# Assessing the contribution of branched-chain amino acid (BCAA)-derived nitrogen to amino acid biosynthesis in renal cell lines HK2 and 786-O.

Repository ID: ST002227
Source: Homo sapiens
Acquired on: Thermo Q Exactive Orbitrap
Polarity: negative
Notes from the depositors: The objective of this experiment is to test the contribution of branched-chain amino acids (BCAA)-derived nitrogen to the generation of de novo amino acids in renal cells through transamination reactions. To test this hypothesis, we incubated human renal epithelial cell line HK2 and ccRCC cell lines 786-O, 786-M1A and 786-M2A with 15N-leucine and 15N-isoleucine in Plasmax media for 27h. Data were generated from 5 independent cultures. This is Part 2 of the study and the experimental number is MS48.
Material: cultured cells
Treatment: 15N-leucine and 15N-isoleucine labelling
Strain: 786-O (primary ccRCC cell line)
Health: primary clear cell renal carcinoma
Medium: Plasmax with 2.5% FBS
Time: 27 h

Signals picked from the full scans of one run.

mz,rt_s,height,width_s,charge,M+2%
220.899,739,9.7e4,21,-,-
513.822,739,9.4e4,11,-,-
177.940,739,8.6e4,20,-,-
631.797,739,7.1e4,29,-,-
96.966,741,7.4e5,16,-,-
488.876,741,3.8e5,24,-,-
125.899,741,1.9e5,33,-,-
352.890,741,1.7e5,24,-,-
194.972,741,1.5e5,26,-,-
535.036,741,1.4e5,9,-,-
276.894,741,1.2e5,26,-,-
294.905,741,7.9e4,14,-,-
316.909,741,7.1e4,4,-,-
96.979,742,4.5e5,18,-,-
526.822,742,1.2e5,5,-,-
96.942,742,1.0e5,10,-,-
364.944,742,9.8e4,8,-,-
176.958,742,8.2e4,14,-,-
78.952,742,7.3e4,8,-,-
406.033,742,6.6e4,14,-,-
266.967,743,5.5e5,18,-,-
76.970,743,1.9e5,72,-,-
201.975,743,8.9e4,29,-,-
427.018,744,3.8e5,28,-,-
93.001,744,2.5e5,146,-,-
194.868,744,1.6e5,127,-,-
176.950,744,1.1e5,6,-,-
95.976,744,9.8e4,67,-,-
100.040,744,8.0e4,6,-,-
282.019,747,3.9e5,10,2,-
532.840,747,3.4e5,53,-,-
402.994,747,2.8e5,10,-,-
434.863,747,2.5e5,63,-,-
587.028,747,1.9e5,9,1,-
151.039,747,1.4e5,24,-,-
135.081,747,1.2e5,309,-,-
112.985,747,9.8e4,13,-,-
241.011,747,9.6e4,10,-,-
403.991,747,9.2e4,8,-,-
663.023,747,8.3e4,9,-,-
685.005,748,1.4e5,10,-,-
289.032,748,1.3e5,16,-,-
149.097,748,1.2e5,300,-,-
265.147,748,1.1e5,25,-,-
338.988,748,9.1e4,6,-,-
177.092,748,9.0e4,9,-,-
548.805,748,6.6e4,6,-,-
180.882,748,6.4e4,6,-,-
96.979,749,3.2e5,14,-,-
132.030,749,1.8e5,10,-,-
654.762,749,8.0e4,19,-,-
423.161,749,6.4e4,8,-,-
96.950,751,6.9e4,24,-,-
335.101,751,6.1e4,13,-,-
97.959,752,1.4e5,29,-,-
98.964,752,1.3e5,40,-,-
116.035,752,1.1e5,294,-,-
114.936,752,9.8e4,19,-,-
219.164,752,9.5e4,95,-,-
212.889,752,8.0e4,13,-,-
105.055,752,6.6e4,32,-,-
196.941,753,9.5e4,6,-,-
200.943,753,9.1e4,6,-,-
679.804,753,5.8e4,28,-,-
121.066,753,5.7e4,23,-,-
196.932,755,1.7e5,34,-,-
196.866,755,1.2e5,6,-,-
137.940,755,5.7e4,13,-,-
168.981,756,5.1e5,13,-,-
170.996,756,4.9e5,87,-,-
200.986,756,1.2e5,57,-,-
149.009,756,1.0e5,14,-,-
156.005,756,7.3e4,8,-,-
194.956,757,2.1e5,39,-,-
271.999,757,1.1e5,11,-,-
155.107,757,8.0e4,16,-,-
172.142,757,6.7e4,23,-,-
194.958,757,6.6e4,6,-,-
642.789,757,6.3e4,29,-,-
193.953,757,5.7e4,23,-,-
96.966,758,4.1e5,6,-,-
142.050,758,8.5e4,91,-,-
593.801,758,8.3e4,8,-,-
96.986,758,8.0e4,6,-,-
214.070,758,7.7e4,9,-,-
118.998,758,6.6e4,14,-,-
403.555,758,5.8e4,8,2,-
315.057,758,5.6e4,8,-,-
668.764,758,5.3e4,8,-,-
294.871,760,2.2e5,45,-,-
196.885,760,1.5e5,23,-,-
536.067,760,9.4e4,8,-,-
654.762,760,7.7e4,10,-,-
690.795,760,6.1e4,15,-,-
680.786,760,5.6e4,10,-,-
84.009,761,7.9e5,20,-,-
103.999,761,5.8e5,61,-,-
219.185,761,8.0e4,16,-,-
153.071,761,7.9e4,48,-,-
196.904,762,1.3e5,49,-,-
